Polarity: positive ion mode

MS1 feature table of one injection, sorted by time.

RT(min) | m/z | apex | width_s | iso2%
15.34 | 542.533 | 2.1e1 | 5 | -
15.34 | 720.680 | 1.1e1 | 5 | -
15.35 | 622.575 | 4.6e1 | 4 | -
15.35 | 568.529 | 3.9e1 | 5 | -
15.35 | 101.510 | 3.5e1 | 7 | -
15.35 | 758.500 | 2.8e1 | 3 | -
15.35 | 658.578 | 2.8e1 | 7 | -
15.35 | 551.501 | 2.2e1 | 4 | -
15.35 | 167.982 | 2.0e1 | 14 | -
15.35 | 599.369 | 1.9e1 | 2 | -
15.35 | 558.453 | 1.8e1 | 4 | -
15.36 | 182.961 | 5.2e1 | 8 | -
15.36 | 371.084 | 4.4e1 | 6 | -
15.36 | 548.476 | 4.1e1 | 10 | -
15.36 | 508.449 | 3.3e1 | 7 | -
15.36 | 660.585 | 2.9e1 | 5 | -
15.36 | 450.354 | 2.3e1 | 6 | -
15.36 | 124.967 | 1.9e1 | 6 | -
15.36 | 617.543 | 1.6e1 | 4 | -
15.37 | 604.540 | 4.2e1 | 9 | -
15.37 | 638.614 | 3.2e1 | 5 | -
15.37 | 103.962 | 2.1e1 | 6 | -
15.37 | 109.522 | 8.1e0 | 4 | -
15.37 | 594.555 | 5.3e1 | 2 | -
15.37 | 512.478 | 3.2e1 | 9 | -
15.37 | 457.284 | 2.0e1 | 4 | -
15.37 | 215.126 | 1.2e1 | 6 | -
15.38 | 554.522 | 4.9e1 | 8 | -
15.38 | 560.477 | 4.2e1 | 12 | -
15.38 | 634.575 | 3.9e1 | 4 | -
15.38 | 565.498 | 3.2e1 | 5 | -
15.38 | 661.593 | 1.9e1 | 2 | -
15.38 | 617.370 | 1.8e1 | 4 | -
15.38 | 256.903 | 1.7e1 | 4 | -
15.38 | 541.515 | 1.5e1 | 5 | -
15.38 | 302.888 | 1.1e1 | 5 | -
15.39 | 526.504 | 3.9e1 | 6 | -
15.39 | 496.449 | 3.5e1 | 9 | -
15.39 | 484.445 | 2.3e1 | 6 | -
15.39 | 563.486 | 2.2e1 | 4 | -
15.39 | 539.493 | 2.2e1 | 3 | -
15.39 | 229.141 | 1.6e1 | 5 | -
15.39 | 730.665 | 1.2e1 | 4 | -
15.40 | 541.156 | 2.2e1 | 3 | -
15.40 | 286.899 | 1.7e1 | 5 | -
15.40 | 113.520 | 1.5e1 | 11 | -
15.40 | 495.438 | 1.3e1 | 5 | -
15.40 | 188.973 | 1.0e1 | 5 | -
15.41 | 610.581 | 4.0e1 | 7 | -
15.41 | 646.578 | 3.8e1 | 4 | -
15.41 | 635.565 | 2.0e1 | 4 | -
15.41 | 422.315 | 1.8e1 | 3 | -
15.41 | 101.972 | 1.0e1 | 5 | -
15.41 | 780.485 | 1.0e1 | 6 | -
15.41 | 124.094 | 7.1e0 | 3 | -
15.42 | 383.253 | 5.7e1 | 6 | -
15.42 | 618.549 | 4.1e1 | 12 | -
15.42 | 520.442 | 3.1e1 | 11 | -
15.42 | 674.603 | 2.8e1 | 4 | -
15.42 | 658.574 | 2.7e1 | 4 | -
15.42 | 603.533 | 2.4e1 | 5 | -
15.42 | 572.479 | 2.4e1 | 6 | -
15.42 | 525.482 | 2.3e1 | 7 | -
15.42 | 569.546 | 2.0e1 | 3 | -
15.42 | 597.553 | 1.4e1 | 5 | -
15.42 | 543.165 | 1.3e1 | 5 | -
15.42 | 456.440 | 1.2e1 | 4 | -
15.42 | 522.464 | 4.8e1 | 20 | -
15.42 | 692.602 | 3.8e1 | 3 | -
15.42 | 117.965 | 2.4e1 | 7 | -
15.42 | 541.515 | 1.5e1 | 5 | -
15.42 | 629.124 | 1.1e1 | 4 | -
15.42 | 102.514 | 1.0e1 | 8 | -
15.43 | 590.518 | 4.5e1 | 7 | -
15.43 | 537.488 | 2.5e1 | 11 | -
15.43 | 597.581 | 2.0e1 | 4 | -
15.43 | 514.503 | 2.0e1 | 7 | -
15.43 | 441.265 | 1.5e1 | 5 | -
15.44 | 576.503 | 5.3e1 | 5 | -
15.44 | 536.475 | 5.1e1 | 12 | -
15.44 | 510.465 | 5.1e1 | 6 | -
15.44 | 715.139 | 1.5e1 | 6 | -
15.45 | 632.560 | 4.6e1 | 16 | -
15.45 | 596.565 | 3.4e1 | 8 | -
15.45 | 588.512 | 3.4e1 | 6 | -
15.45 | 549.487 | 2.7e1 | 7 | -
15.45 | 146.985 | 2.4e1 | 11 | -
15.45 | 100.963 | 2.2e1 | 8 | -
15.45 | 532.444 | 2.0e1 | 4 | -
15.45 | 737.105 | 9.1e0 | 5 | -
15.46 | 526.494 | 3.9e1 | 3 | -
15.46 | 644.563 | 2.6e1 | 5 | -
15.46 | 651.605 | 2.1e1 | 5 | -
15.46 | 700.610 | 2.0e1 | 4 | -
15.46 | 675.603 | 1.8e1 | 5 | -
15.46 | 661.605 | 1.6e1 | 5 | -
15.47 | 591.515 | 2.5e1 | 6 | -
15.47 | 686.597 | 2.0e1 | 8 | -
15.47 | 547.456 | 1.8e1 | 4 | -
15.47 | 717.658 | 1.1e1 | 3 | -
15.47 | 663.605 | 2.6e1 | 4 | -
15.47 | 482.433 | 2.1e1 | 5 | -
15.47 | 137.967 | 9.1e0 | 4 | -
15.48 | 567.526 | 2.7e1 | 7 | -
15.49 | 508.236 | 2.8e1 | 6 | -
15.49 | 633.567 | 2.6e1 | 3 | -
15.49 | 125.977 | 1.2e1 | 6 | -
15.50 | 618.551 | 5.2e1 | 12 | -
15.50 | 524.469 | 5.0e1 | 5 | -
15.50 | 548.485 | 3.7e1 | 6 | -
15.50 | 616.534 | 3.7e1 | 8 | -
15.50 | 245.870 | 3.5e1 | 8 | -
15.50 | 553.505 | 3.1e1 | 6 | -
15.50 | 223.985 | 3.1e1 | 6 | -
15.50 | 506.421 | 2.1e1 | 4 | -
15.50 | 138.980 | 2.1e1 | 3 | -
15.50 | 927.153 | 2.0e1 | 4 | -
15.50 | 521.452 | 1.9e1 | 5 | -
15.50 | 124.972 | 1.1e1 | 8 | -
15.51 | 590.524 | 5.7e1 | 5 | -
15.51 | 582.545 | 4.6e1 | 6 | -
15.51 | 662.597 | 3.4e1 | 4 | -
15.51 | 593.534 | 2.7e1 | 6 | -
15.51 | 556.528 | 2.6e1 | 5 | -
15.51 | 101.967 | 1.5e1 | 5 | -
15.51 | 715.127 | 1.3e1 | 4 | -
15.51 | 229.132 | 1.3e1 | 5 | -
15.51 | 149.023 | 1.2e1 | 4 | -
15.52 | 620.554 | 5.0e1 | 7 | -
15.52 | 594.551 | 4.6e1 | 9 | -
15.52 | 676.603 | 3.5e1 | 11 | -
15.52 | 602.516 | 3.3e1 | 7 | -
15.52 | 523.461 | 2.5e1 | 11 | -
15.52 | 651.598 | 2.0e1 | 4 | -
15.52 | 679.630 | 1.8e1 | 4 | -
15.52 | 110.023 | 1.4e1 | 11 | -
15.52 | 246.881 | 9.1e0 | 5 | -
15.53 | 555.522 | 2.2e1 | 9 | -
15.53 | 573.469 | 1.6e1 | 5 | -
15.53 | 684.596 | 1.6e1 | 3 | -
15.53 | 383.254 | 4.9e1 | 2 | -
15.53 | 115.970 | 4.3e1 | 2 | -
15.54 | 622.569 | 5.0e1 | 9 | -
15.54 | 537.477 | 2.7e1 | 13 | -
15.54 | 509.445 | 1.2e1 | 4 | -
15.55 | 636.597 | 5.7e1 | 7 | -
15.55 | 144.984 | 5.6e1 | 22 | -
15.55 | 142.994 | 3.7e1 | 3 | -
15.55 | 638.593 | 3.5e1 | 4 | -
15.55 | 165.987 | 2.9e1 | 4 | -
15.55 | 575.485 | 2.8e1 | 5 | -
15.55 | 674.603 | 2.7e1 | 6 | -
15.55 | 661.590 | 2.4e1 | 4 | -
15.55 | 114.017 | 2.1e1 | 4 | -
15.55 | 603.361 | 1.3e1 | 5 | -
15.55 | 447.216 | 1.1e1 | 4 | -
15.56 | 540.506 | 5.3e1 | 3 | -
15.56 | 522.471 | 4.5e1 | 6 | -
15.56 | 648.584 | 3.9e1 | 14 | -
15.56 | 642.549 | 2.4e1 | 4 | -
15.56 | 633.578 | 2.3e1 | 4 | -
15.56 | 963.525 | 2.2e1 | 4 | -
15.56 | 182.196 | 1.8e1 | 8 | -
15.56 | 481.421 | 1.1e1 | 4 | -
15.57 | 526.495 | 4.3e1 | 3 | -
15.57 | 628.522 | 2.4e1 | 3 | -
15.57 | 657.552 | 1.7e1 | 6 | -
15.57 | 601.509 | 1.1e1 | 5 | -
15.58 | 632.567 | 4.7e1 | 7 | -
15.58 | 624.592 | 3.8e1 | 5 | -
15.58 | 692.635 | 3.1e1 | 4 | -
15.58 | 619.552 | 2.9e1 | 3 | -
15.58 | 338.319 | 1.7e1 | 4 | -
15.58 | 156.990 | 1.1e1 | 4 | -
15.58 | 596.564 | 5.1e1 | 4 | -
15.58 | 610.584 | 4.8e1 | 3 | -
15.58 | 548.476 | 4.3e1 | 16 | -
15.58 | 534.472 | 3.9e1 | 3 | -
15.58 | 644.561 | 3.7e1 | 5 | -
15.58 | 662.613 | 3.7e1 | 4 | -
15.58 | 553.511 | 3.5e1 | 3 | -
15.58 | 579.518 | 3.4e1 | 4 | -
15.58 | 623.585 | 2.4e1 | 4 | -
15.58 | 484.451 | 2.3e1 | 3 | -
15.58 | 702.616 | 2.3e1 | 10 | -
15.58 | 547.453 | 1.3e1 | 4 | -
15.59 | 144.984 | 5.1e1 | 12 | -
15.59 | 551.493 | 3.5e1 | 4 | -
15.59 | 630.549 | 3.4e1 | 12 | -
15.59 | 686.611 | 2.8e1 | 2 | -
15.59 | 101.017 | 2.0e1 | 4 | -
15.60 | 582.555 | 3.5e1 | 4 | -
15.60 | 652.633 | 2.7e1 | 7 | -
15.60 | 595.543 | 2.3e1 | 5 | -
15.60 | 716.644 | 2.1e1 | 5 | -
15.61 | 666.618 | 3.0e1 | 3 | -
15.61 | 101.014 | 2.8e1 | 11 | -
15.61 | 453.761 | 2.5e1 | 8 | -
15.61 | 704.631 | 2.2e1 | 5 | -
15.61 | 714.641 | 2.1e1 | 7 | -
15.62 | 579.526 | 3.6e1 | 6 | -
15.62 | 512.477 | 3.2e1 | 5 | -
15.62 | 528.514 | 3.0e1 | 3 | -
15.62 | 114.018 | 1.7e1 | 8 | -
15.62 | 102.512 | 7.1e0 | 5 | -
15.63 | 592.537 | 5.8e1 | 13 | -
15.63 | 600.363 | 4.7e1 | 4 | -
15.63 | 581.533 | 2.9e1 | 7 | -
15.63 | 245.872 | 2.4e1 | 4 | -
15.63 | 441.270 | 2.2e1 | 4 | -
15.63 | 207.015 | 1.3e1 | 5 | -
15.63 | 314.263 | 9.1e0 | 3 | -
15.64 | 540.511 | 5.7e1 | 13 | -
15.64 | 182.959 | 4.3e1 | 10 | -
15.64 | 599.366 | 3.9e1 | 7 | -
15.64 | 520.444 | 3.2e1 | 8 | -
15.64 | 427.274 | 3.2e1 | 7 | -
15.64 | 674.616 | 3.1e1 | 9 | -
15.64 | 675.607 | 2.5e1 | 4 | -
15.64 | 631.545 | 1.9e1 | 5 | -
15.64 | 504.419 | 1.8e1 | 3 | -
15.64 | 696.599 | 1.2e1 | 6 | -
15.64 | 617.372 | 5.0e1 | 4 | -
15.64 | 676.613 | 3.7e1 | 7 | -
15.64 | 560.482 | 3.6e1 | 5 | -
15.64 | 561.468 | 2.5e1 | 5 | -
15.64 | 103.960 | 2.3e1 | 11 | -
15.64 | 625.613 | 2.1e1 | 7 | -
15.64 | 718.659 | 2.0e1 | 5 | -
15.64 | 629.515 | 2.0e1 | 5 | -
15.64 | 698.593 | 1.8e1 | 9 | -
15.64 | 117.967 | 1.4e1 | 4 | -
15.65 | 383.253 | 4.2e1 | 4 | -
15.65 | 186.975 | 3.5e1 | 3 | -
15.65 | 600.373 | 3.1e1 | 5 | -
15.65 | 649.578 | 2.7e1 | 8 | -
15.65 | 627.496 | 1.5e1 | 6 | -
15.65 | 102.134 | 1.4e1 | 6 | -
15.65 | 417.205 | 1.0e1 | 4 | -
15.66 | 554.526 | 5.4e1 | 7 | -
15.66 | 678.631 | 3.3e1 | 9 | -
15.66 | 560.470 | 3.0e1 | 4 | -
15.66 | 457.288 | 2.2e1 | 3 | -
15.66 | 661.374 | 2.1e1 | 5 | -
15.66 | 541.516 | 1.9e1 | 6 | -
15.66 | 138.981 | 1.9e1 | 9 | -
15.66 | 185.110 | 1.2e1 | 4 | -
15.66 | 136.029 | 1.1e1 | 5 | -
15.67 | 608.569 | 5.7e1 | 17 | -
15.67 | 526.502 | 3.7e1 | 6 | -
15.67 | 508.447 | 3.6e1 | 4 | -
15.67 | 523.471 | 2.0e1 | 6 | -
15.67 | 521.450 | 1.7e1 | 3 | -
15.68 | 406.306 | 4.5e1 | 5 | -
15.68 | 675.629 | 2.0e1 | 6 | -
15.68 | 100.962 | 1.5e1 | 4 | -
15.69 | 565.513 | 4.3e1 | 3 | -
15.69 | 556.536 | 3.2e1 | 8 | -
15.69 | 658.578 | 3.2e1 | 4 | -
15.69 | 284.900 | 2.7e1 | 8 | -
15.69 | 535.470 | 2.0e1 | 7 | -
15.69 | 705.627 | 1.3e1 | 4 | -
15.69 | 646.572 | 4.5e1 | 12 | -
15.69 | 145.959 | 4.1e1 | 7 | -
15.69 | 520.455 | 3.0e1 | 6 | -
15.69 | 601.494 | 2.3e1 | 3 | -
15.69 | 715.143 | 1.5e1 | 4 | -
15.69 | 504.395 | 1.3e1 | 4 | -
15.70 | 619.539 | 3.5e1 | 8 | -
15.70 | 600.507 | 3.4e1 | 7 | -
15.70 | 614.526 | 3.3e1 | 3 | -
15.70 | 561.479 | 2.6e1 | 6 | -
15.70 | 687.599 | 2.0e1 | 5 | -
15.70 | 778.490 | 9.1e0 | 4 | -
15.71 | 553.506 | 4.7e1 | 9 | -
15.71 | 510.462 | 3.6e1 | 12 | -
15.71 | 702.625 | 2.6e1 | 4 | -
15.71 | 696.582 | 1.2e1 | 6 | -
15.72 | 618.542 | 5.3e1 | 4 | -
15.72 | 603.518 | 2.9e1 | 6 | -
15.72 | 573.356 | 2.4e1 | 2 | -
15.72 | 598.459 | 2.3e1 | 5 | -
15.72 | 492.434 | 1.0e1 | 4 | -
15.73 | 534.474 | 4.3e1 | 5 | -
15.73 | 586.481 | 3.4e1 | 10 | -
15.73 | 724.626 | 1.7e1 | 6 | -
15.73 | 524.365 | 1.2e1 | 4 | -
15.74 | 243.876 | 4.3e1 | 5 | -
15.74 | 579.526 | 3.9e1 | 11 | -
15.74 | 758.508 | 3.8e1 | 7 | -
15.74 | 539.491 | 3.5e1 | 6 | -
15.74 | 716.642 | 2.6e1 | 4 | -
15.74 | 313.260 | 2.5e1 | 8 | -
15.74 | 117.966 | 1.4e1 | 3 | -
15.75 | 588.505 | 4.8e1 | 12 | -
15.75 | 624.596 | 4.7e1 | 9 | -
15.75 | 182.964 | 3.4e1 | 5 | -
15.75 | 496.454 | 3.3e1 | 9 | -
15.75 | 654.627 | 2.2e1 | 6 | -
15.75 | 652.608 | 4.4e1 | 10 | -
15.75 | 574.497 | 4.0e1 | 15 | -
15.75 | 628.519 | 3.4e1 | 7 | -
15.75 | 569.537 | 3.3e1 | 7 | -
15.75 | 571.485 | 1.6e1 | 4 | -
15.75 | 114.022 | 1.5e1 | 4 | -
15.75 | 742.676 | 1.2e1 | 5 | -
15.76 | 660.594 | 4.4e1 | 17 | -
15.76 | 186.980 | 4.3e1 | 13 | -
15.76 | 508.444 | 2.7e1 | 5 | -
15.76 | 642.543 | 2.6e1 | 11 | -
15.76 | 498.464 | 2.5e1 | 4 | -
15.77 | 112.520 | 3.9e1 | 16 | -
15.77 | 581.546 | 2.9e1 | 4 | -
15.77 | 528.508 | 2.1e1 | 4 | -
15.77 | 453.748 | 2.0e1 | 6 | -
15.77 | 547.462 | 1.9e1 | 4 | -
15.77 | 685.579 | 1.9e1 | 7 | -
15.78 | 636.587 | 5.5e1 | 6 | -
15.78 | 615.512 | 2.7e1 | 9 | -
15.78 | 656.569 | 2.5e1 | 6 | -
15.78 | 142.989 | 2.3e1 | 8 | -
15.78 | 558.466 | 2.3e1 | 9 | -
15.78 | 103.961 | 2.0e1 | 10 | -
15.78 | 629.518 | 1.8e1 | 3 | -
15.79 | 662.611 | 5.3e1 | 10 | -
15.79 | 616.524 | 5.3e1 | 9 | -
15.79 | 622.568 | 5.2e1 | 3 | -
15.79 | 607.555 | 4.3e1 | 7 | -
15.79 | 614.516 | 3.3e1 | 3 | -
15.79 | 338.328 | 2.9e1 | 7 | -
15.79 | 399.284 | 1.3e1 | 4 | -
15.80 | 632.565 | 5.2e1 | 10 | -
15.80 | 674.603 | 4.2e1 | 12 | -
15.80 | 644.556 | 3.8e1 | 15 | -
15.80 | 672.592 | 3.8e1 | 6 | -
15.80 | 619.548 | 3.1e1 | 4 | -
15.80 | 718.647 | 2.6e1 | 5 | -
15.80 | 427.262 | 2.3e1 | 5 | -
15.80 | 101.509 | 1.6e1 | 4 | -
15.80 | 543.517 | 1.4e1 | 3 | -
15.80 | 735.667 | 1.3e1 | 4 | -
15.81 | 582.542 | 5.2e1 | 10 | -
15.81 | 508.455 | 3.9e1 | 5 | -
15.81 | 526.499 | 3.9e1 | 4 | -
15.81 | 645.560 | 3.2e1 | 7 | -
15.81 | 146.980 | 2.9e1 | 16 | -
15.81 | 506.440 | 2.6e1 | 6 | -
15.81 | 313.254 | 2.5e1 | 5 | -
15.81 | 689.633 | 1.5e1 | 5 | -
15.81 | 720.681 | 1.4e1 | 6 | -
15.81 | 780.476 | 9.3e0 | 5 | -
15.82 | 574.482 | 4.8e1 | 10 | -
15.82 | 115.970 | 2.0e1 | 7 | -
15.82 | 301.130 | 1.8e1 | 5 | -
15.82 | 245.881 | 1.8e1 | 3 | -
15.82 | 470.439 | 1.3e1 | 4 | -
15.83 | 591.514 | 4.1e1 | 3 | -
15.83 | 560.475 | 3.8e1 | 3 | -
15.83 | 577.497 | 3.8e1 | 3 | -
15.83 | 563.491 | 3.0e1 | 7 | -
15.83 | 589.493 | 2.9e1 | 3 | -
15.83 | 284.903 | 2.1e1 | 5 | -
15.83 | 145.953 | 1.8e1 | 4 | -
15.83 | 186.142 | 1.2e1 | 4 | -
15.84 | 658.569 | 4.3e1 | 8 | -
15.84 | 520.440 | 3.0e1 | 3 | -
15.84 | 572.474 | 2.7e1 | 8 | -
15.84 | 657.549 | 1.7e1 | 5 | -
15.84 | 129.988 | 1.3e1 | 9 | -
15.85 | 395.196 | 4.8e1 | 5 | -
15.85 | 140.998 | 4.4e1 | 9 | -
15.85 | 642.542 | 3.6e1 | 4 | -
15.85 | 628.537 | 3.6e1 | 7 | -
15.85 | 537.475 | 2.9e1 | 3 | -
15.85 | 639.628 | 2.6e1 | 4 | -
15.85 | 621.372 | 1.6e1 | 6 | -
15.86 | 632.553 | 5.7e1 | 4 | -
15.86 | 596.568 | 4.9e1 | 11 | -
15.86 | 646.567 | 4.6e1 | 4 | -
15.86 | 963.513 | 4.5e1 | 8 | -
15.86 | 633.571 | 3.5e1 | 6 | -
15.86 | 546.458 | 3.1e1 | 6 | -
15.86 | 397.192 | 2.4e1 | 2 | -
15.86 | 484.451 | 2.0e1 | 6 | -
15.86 | 455.235 | 1.3e1 | 4 | -
15.86 | 185.109 | 1.2e1 | 5 | -
15.86 | 586.501 | 3.0e1 | 4 | -
15.86 | 718.676 | 2.6e1 | 7 | -
15.86 | 684.592 | 2.3e1 | 4 | -
15.86 | 103.956 | 1.7e1 | 5 | -
15.86 | 499.482 | 1.4e1 | 5 | -
15.87 | 588.507 | 5.0e1 | 14 | -
15.87 | 758.522 | 3.8e1 | 4 | -
15.87 | 450.353 | 2.3e1 | 4 | -
15.87 | 722.671 | 2.1e1 | 6 | -
15.88 | 610.572 | 5.4e1 | 13 | -
15.88 | 582.554 | 5.2e1 | 2 | -
15.88 | 540.512 | 5.1e1 | 5 | -
15.88 | 662.599 | 4.6e1 | 4 | -
15.88 | 534.465 | 3.9e1 | 15 | -
